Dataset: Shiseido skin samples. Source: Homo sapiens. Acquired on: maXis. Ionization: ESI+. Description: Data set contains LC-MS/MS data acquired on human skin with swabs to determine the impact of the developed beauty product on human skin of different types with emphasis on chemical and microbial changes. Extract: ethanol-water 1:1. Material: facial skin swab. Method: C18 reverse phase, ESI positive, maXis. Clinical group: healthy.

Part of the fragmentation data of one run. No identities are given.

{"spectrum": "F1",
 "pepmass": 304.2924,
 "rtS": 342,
 "data": [[212.2332, 100], [213.2411, 29], [91.0541, 18], [263.9897, 15], [113.0563, 15], [246.0775, 11], [283.1530, 11], [160.0436, 9], [186.0475, 8], [203.1757, 8], [235.2008, 8], [292.9352, 6], [236.2094, 5], [257.8290, 3]]}

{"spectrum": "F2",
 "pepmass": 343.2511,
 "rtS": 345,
 "data": [[268.2255, 100], [211.2039, 34], [269.2288, 14], [133.0596, 14], [240.2318, 12], [212.2042, 3]]}

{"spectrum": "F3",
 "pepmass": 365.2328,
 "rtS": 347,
 "data": [[271.9043, 100], [331.0238, 98], [203.1123, 94], [90.9776, 76], [277.1017, 76], [295.8217, 74], [363.2612, 73], [205.9199, 68], [306.8983, 68], [130.9773, 65], [320.9817, 64], [303.1058, 63], [321.1112, 63], [309.1742, 48], [323.1908, 46], [298.2049, 39], [258.0939, 21], [278.0871, 21], [276.8318, 12]]}

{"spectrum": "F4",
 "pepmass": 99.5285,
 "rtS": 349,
 "data": [[88.0226, 100], [79.0176, 44], [96.0074, 40], [87.0058, 38], [97.0286, 35], [98.0117, 7]]}

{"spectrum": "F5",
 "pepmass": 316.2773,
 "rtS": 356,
 "data": [[316.2819, 100], [106.0852, 90], [255.2293, 20], [298.2740, 16], [88.0737, 8], [299.1903, 8], [296.2874, 5], [190.9274, 5], [109.1013, 4], [256.2307, 4], [171.1317, 4], [281.2752, 4], [258.1759, 3], [251.0849, 3], [314.2370, 3], [290.1736, 2]]}

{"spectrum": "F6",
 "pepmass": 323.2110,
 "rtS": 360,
 "data": [[222.1058, 100], [275.9154, 96], [299.8988, 93], [321.2393, 87], [295.0999, 84], [306.8724, 82], [303.1327, 80], [286.8922, 75], [273.9153, 73], [306.1482, 62], [289.2114, 56], [233.0580, 52], [233.1862, 49], [296.1837, 45], [251.0730, 41], [296.1143, 29], [277.0933, 23], [241.8193, 14]]}

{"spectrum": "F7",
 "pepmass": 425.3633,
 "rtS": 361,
 "data": [[322.3092, 100], [323.3083, 26], [390.2049, 5], [384.0102, 4], [362.9080, 4], [307.0244, 4], [101.0617, 3], [245.8682, 3], [337.2002, 3], [369.8843, 3], [301.8315, 3], [359.8618, 3], [360.8545, 3], [324.3054, 3], [423.2675, 3], [189.1475, 3], [345.1915, 3], [369.1441, 3], [387.1339, 3], [389.9919, 3], [406.2935, 2], [220.9337, 2], [410.2960, 2], [145.0862, 2]]}

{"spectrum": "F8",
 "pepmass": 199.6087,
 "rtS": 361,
 "data": [[167.0149, 100], [123.1169, 64], [149.0133, 57], [187.1169, 57], [176.9691, 56], [143.9444, 54]]}

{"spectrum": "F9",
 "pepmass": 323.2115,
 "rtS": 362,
 "data": [[321.2344, 100], [277.0949, 71], [251.0804, 61], [305.2481, 47], [300.8859, 41], [233.0741, 39], [269.0305, 36], [247.0641, 35], [321.1638, 34], [115.0785, 32], [301.1650, 27], [295.0792, 26], [294.1798, 24], [304.1185, 24], [321.2031, 23], [304.2207, 22], [307.1702, 22], [297.3668, 12]]}

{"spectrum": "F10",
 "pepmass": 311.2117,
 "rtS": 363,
 "data": [[309.2513, 100], [284.9058, 59], [139.1126, 57], [202.9460, 55], [263.1619, 55], [293.1896, 38], [278.0638, 36], [237.2211, 35], [294.9052, 30], [213.0831, 29], [256.8929, 25], [211.1432, 24], [293.9634, 18]]}

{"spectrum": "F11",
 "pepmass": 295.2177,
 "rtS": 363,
 "data": [[277.2143, 100], [163.1151, 87], [95.0847, 83], [249.0813, 78], [286.1934, 76], [250.9118, 70], [190.8912, 69], [179.1447, 67], [151.1133, 65], [234.1973, 62], [131.0840, 56], [246.9279, 56], [210.1503, 55], [203.1025, 53], [81.0784, 46], [255.1215, 41], [137.0965, 38], [181.1188, 38], [242.1826, 38], [255.2308, 32], [217.1936, 17], [232.0269, 12]]}

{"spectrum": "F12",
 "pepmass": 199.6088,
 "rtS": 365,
 "data": [[179.1006, 100], [197.1089, 69], [149.0099, 55], [93.0688, 44], [127.1130, 38], [112.9908, 33], [130.9963, 31], [188.0993, 30], [132.0048, 25], [167.0476, 23], [191.1778, 21], [132.9975, 18], [160.9470, 15], [167.2138, 12]]}

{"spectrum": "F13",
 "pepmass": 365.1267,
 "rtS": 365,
 "data": [[363.2499, 100], [222.1880, 51], [345.8895, 46], [217.0683, 42], [314.8814, 41], [231.9210, 40], [255.1287, 39], [177.1159, 38], [260.1422, 36], [107.0839, 34], [259.0047, 31], [267.2434, 31], [316.1991, 31], [233.0564, 29], [155.0336, 29], [193.1247, 28], [337.1744, 26], [191.0295, 25], [204.1427, 22], [322.1483, 20], [321.0854, 19], [285.0887, 16], [324.1281, 10], [363.1550, 10], [102.0502, 7]]}

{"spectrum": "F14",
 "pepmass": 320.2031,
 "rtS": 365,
 "data": [[301.1660, 100], [223.0461, 38], [241.0183, 38], [121.0999, 36], [308.9084, 36], [283.1572, 35], [103.0196, 34], [301.2458, 33], [112.0248, 29], [265.1489, 28], [141.1243, 27], [131.0031, 26], [276.9366, 24], [185.0536, 24], [107.0857, 22], [227.2056, 22], [205.9179, 22], [267.1412, 22], [135.1118, 21], [228.8767, 21], [292.1088, 21], [95.0185, 21], [314.8578, 19], [302.2258, 18], [191.1760, 17], [303.2840, 17], [303.1675, 16], [311.8374, 16], [218.9677, 16], [281.1324, 16], [224.0576, 15], [272.1264, 15], [277.0944, 13], [284.1689, 12], [287.0119, 7], [225.8762, 6]]}

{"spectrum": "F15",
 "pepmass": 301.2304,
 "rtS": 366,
 "data": [[209.1903, 100], [283.1684, 42], [191.1797, 27], [210.1908, 20], [301.2303, 20], [121.1029, 19], [135.1140, 16], [207.1714, 14], [115.0715, 8], [153.0896, 8], [165.1238, 8], [254.2516, 8], [107.0849, 7], [153.1271, 7], [221.1373, 7], [193.1879, 6], [163.1485, 6], [245.1896, 6], [254.8805, 6], [185.1465, 6], [245.2261, 6], [266.1513, 6], [240.2299, 5], [294.9442, 5], [122.1012, 4], [227.2061, 3], [157.1031, 2]]}

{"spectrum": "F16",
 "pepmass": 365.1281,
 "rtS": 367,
 "data": [[365.1336, 100], [325.1962, 9], [320.3019, 7], [245.1033, 6], [300.9173, 6], [290.9055, 6], [363.1571, 5], [249.1487, 5], [360.2004, 5], [319.1433, 5], [248.1402, 5], [320.1258, 5], [97.0993, 5], [329.1992, 5], [291.1878, 5], [248.0226, 5], [247.0771, 5], [263.0707, 4], [265.2159, 4], [333.2709, 4], [257.8869, 4], [361.2028, 3], [237.2119, 3], [353.9520, 3], [315.1563, 3], [344.2039, 3], [299.2008, 3], [342.6917, 3], [296.1860, 2], [353.0073, 2], [345.1177, 2], [360.3103, 2], [362.1414, 2], [342.1936, 2], [151.9484, 2], [346.1829, 1]]}

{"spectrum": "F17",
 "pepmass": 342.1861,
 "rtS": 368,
 "data": [[298.2048, 100], [316.2207, 44], [324.1837, 35], [322.9110, 18], [172.0886, 18], [299.2017, 18], [308.6733, 18], [247.0827, 17], [231.0862, 16], [332.8923, 15], [233.0797, 15], [331.9161, 15], [333.1968, 15], [122.0937, 14], [323.1797, 13], [280.1859, 13], [264.2093, 13], [222.1098, 13], [281.2493, 11], [315.1950, 11], [318.2435, 11], [334.2252, 11], [317.2118, 10], [324.2520, 10], [291.1874, 8], [294.1654, 6], [340.2189, 6], [117.1334, 6], [268.2284, 5], [265.1158, 5]]}

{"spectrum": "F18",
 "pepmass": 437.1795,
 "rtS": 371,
 "data": [[419.1760, 100], [365.1405, 19], [420.1772, 17], [383.1500, 12], [331.2187, 11], [401.1718, 9], [421.1799, 9], [419.4131, 7], [355.2187, 7], [279.1954, 6], [323.2289, 6], [350.4082, 5], [273.1680, 5], [420.2227, 5], [295.0292, 5], [261.1685, 5], [261.2217, 5], [273.1092, 5], [321.1162, 5], [435.2348, 5], [277.0081, 4], [375.2360, 4], [358.2136, 4], [434.7305, 4], [260.0000, 4], [415.5073, 4], [305.2088, 4], [310.0064, 4], [419.3221, 3], [314.8362, 3], [415.6588, 3], [419.1002, 3], [259.1269, 3], [162.9827, 3], [401.3694, 3], [435.3974, 3]]}

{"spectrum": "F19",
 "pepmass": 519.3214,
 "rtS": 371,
 "data": [[117.0900, 100], [507.4924, 51], [103.0751, 48], [227.1984, 33], [517.2955, 23], [516.3154, 23], [147.0997, 22], [249.1619, 22], [516.3866, 20], [207.1635, 19], [291.3120, 19], [497.2668, 19], [487.7999, 19], [517.3386, 18], [221.1382, 18], [291.8126, 17], [229.0833, 17], [292.2115, 17], [173.0811, 16], [425.2206, 16], [87.0438, 15], [503.3129, 15], [215.1224, 15], [263.1301, 15], [499.3829, 15], [517.4136, 15], [377.2148, 14], [466.9519, 14], [329.1930, 14], [197.1105, 14], [386.4716, 14], [461.2703, 14], [509.7921, 14]]}

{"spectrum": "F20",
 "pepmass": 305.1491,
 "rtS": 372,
 "data": [[211.2030, 100], [303.1820, 97], [295.1046, 94], [235.1671, 64], [303.1303, 58], [263.9028, 52], [223.1659, 45], [279.2365, 45], [286.2489, 44], [281.1408, 43], [285.2513, 34], [265.0445, 27], [303.2352, 27], [262.2585, 13]]}

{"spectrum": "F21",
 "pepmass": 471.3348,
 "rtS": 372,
 "data": [[443.8574, 100], [197.1219, 89], [177.1160, 82], [101.0623, 68], [133.0988, 68], [215.1461, 68], [452.3716, 64], [464.2867, 62], [163.1065, 62], [208.1794, 58], [255.2235, 57], [150.1438, 54], [256.2302, 53], [218.1008, 52], [95.0858, 51], [189.0473, 51], [375.2269, 51], [453.3278, 50], [452.3173, 49], [263.0800, 49], [437.1783, 49], [204.1188, 48], [189.1448, 46], [263.1655, 45], [444.4785, 45], [361.1951, 44], [189.1615, 43], [313.0085, 42], [348.2219, 40], [324.1909, 39], [356.2136, 39], [351.2737, 39], [348.1752, 38], [196.1015, 36], [233.0692, 36], [314.2700, 34]]}

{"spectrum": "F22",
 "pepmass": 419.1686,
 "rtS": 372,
 "data": [[227.1994, 100], [365.1458, 77], [401.1558, 48], [191.1266, 37], [384.1612, 36], [319.1961, 34], [417.2634, 32], [147.1908, 31], [277.0883, 30], [317.9526, 30], [295.0270, 29], [394.0163, 29], [371.2412, 29], [302.8842, 28], [362.3788, 27], [403.2124, 27], [269.0164, 25], [299.1667, 25], [344.8716, 24], [417.2891, 24], [375.2236, 20], [400.9015, 19], [285.1197, 19], [341.2610, 13], [385.2010, 13], [277.0025, 10], [239.0983, 6]]}

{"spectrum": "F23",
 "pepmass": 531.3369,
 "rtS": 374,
 "data": [[507.4976, 100], [133.0831, 93], [309.2798, 88], [529.3682, 75], [103.0802, 54], [233.0728, 54], [522.6046, 49], [331.2009, 47], [496.9555, 46], [177.1068, 44], [380.9570, 40], [240.1093, 40], [117.0940, 39], [158.1097, 39], [387.8528, 38], [508.7482, 38], [300.2635, 37], [396.3288, 37], [350.8699, 36], [191.1880, 35], [417.4891, 35], [327.1813, 34], [207.0535, 33], [110.0750, 33], [251.0789, 33], [449.1007, 32], [380.1721, 31], [442.2396, 31], [236.8742, 31], [330.3870, 31]]}

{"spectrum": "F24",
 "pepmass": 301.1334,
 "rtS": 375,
 "data": [[275.1484, 100], [191.0753, 63], [205.0975, 63], [263.9117, 58], [245.2190, 58], [125.0793, 55], [149.1310, 51], [294.1812, 48], [264.2401, 46], [155.1554, 46], [195.1322, 46], [264.8997, 44], [278.1892, 43], [283.1672, 43], [285.1708, 42], [275.3327, 40], [257.1314, 37], [284.1772, 37], [263.2394, 34], [293.1644, 28], [299.0811, 27], [212.0708, 14]]}

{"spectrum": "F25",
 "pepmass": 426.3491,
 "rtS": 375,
 "data": [[314.9417, 100], [306.1660, 98], [291.1989, 94], [248.2399, 93], [408.8258, 93], [85.0399, 85], [410.0197, 83], [368.2147, 77], [303.9908, 76], [272.8876, 75], [271.9117, 74], [385.9934, 74], [247.2426, 73], [404.0656, 73], [281.1230, 72], [173.1560, 67], [262.2218, 66], [369.2855, 63], [255.1575, 62], [297.8974, 62], [390.1493, 61], [230.1240, 59], [241.1409, 57], [181.0359, 53], [288.1706, 50], [424.3336, 47], [424.3617, 42], [387.1045, 40], [309.2713, 28]]}

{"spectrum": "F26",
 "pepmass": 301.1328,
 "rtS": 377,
 "data": [[97.0651, 100], [275.1466, 79], [293.1607, 75], [257.1439, 71], [283.1433, 61], [283.1750, 61], [283.1997, 58], [109.1026, 49], [276.1523, 49], [176.0807, 48], [281.9225, 47], [299.2755, 46], [299.0563, 44]]}

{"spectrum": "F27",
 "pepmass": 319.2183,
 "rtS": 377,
 "data": [[319.2213, 100], [301.2129, 17], [275.1500, 16], [189.0431, 9], [311.3553, 9], [174.0718, 9], [232.9379, 9], [227.2010, 8], [303.1377, 7], [95.0825, 7], [301.1368, 6], [205.0895, 6], [239.1273, 6], [257.1468, 6], [255.0733, 6], [248.9449, 6], [251.0805, 6], [109.0980, 6], [218.0988, 6], [303.2442, 6], [211.2017, 5], [317.2172, 5], [294.1656, 5], [274.1672, 5], [262.1305, 5], [191.1750, 4], [209.0331, 4], [309.1809, 4], [304.8891, 4], [98.9776, 3], [293.8956, 2], [186.9168, 2], [293.1570, 2], [294.9351, 1]]}

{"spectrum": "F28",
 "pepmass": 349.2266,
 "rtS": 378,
 "data": [[316.2022, 100], [259.9510, 95], [253.9062, 94], [268.1689, 94], [116.9866, 85], [331.8878, 82], [226.8924, 69], [330.8894, 69], [218.0692, 65], [328.1824, 65], [347.2470, 63], [339.8902, 63], [313.2811, 58], [320.8643, 54], [329.2747, 47], [292.1718, 44], [317.2255, 44], [143.0027, 43], [304.2639, 38], [117.0672, 28]]}

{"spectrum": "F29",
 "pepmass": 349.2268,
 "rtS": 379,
 "data": [[209.0715, 100], [224.8926, 97], [333.2391, 93], [347.2668, 93], [313.8685, 91], [185.8988, 85], [331.2952, 78], [332.2778, 77], [216.9244, 76], [206.0196, 74], [213.9118, 66], [284.8793, 64], [308.2517, 64], [259.1971, 51], [241.1983, 50], [332.8899, 48], [278.9042, 43], [290.9221, 34], [156.9234, 20]]}

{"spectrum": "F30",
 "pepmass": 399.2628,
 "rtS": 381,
 "data": [[297.1704, 100], [315.1795, 83], [279.1563, 48], [250.0701, 29], [135.0777, 29], [213.0952, 29], [353.1956, 26], [211.0597, 26], [191.1398, 25], [310.2809, 25], [337.2417, 23], [301.9077, 22], [383.1863, 22], [382.2573, 22], [337.2097, 22], [327.1794, 22], [331.8794, 21], [309.2781, 21], [335.1826, 20], [354.2049, 19], [382.2937, 19], [315.1266, 18], [313.2891, 18], [192.0276, 18], [371.2917, 16], [305.1518, 16], [207.0946, 16], [357.1908, 16], [341.1870, 14], [209.0202, 13], [296.2989, 13], [365.1448, 13], [212.0739, 12], [325.1967, 12], [383.3361, 11], [370.9286, 11]]}
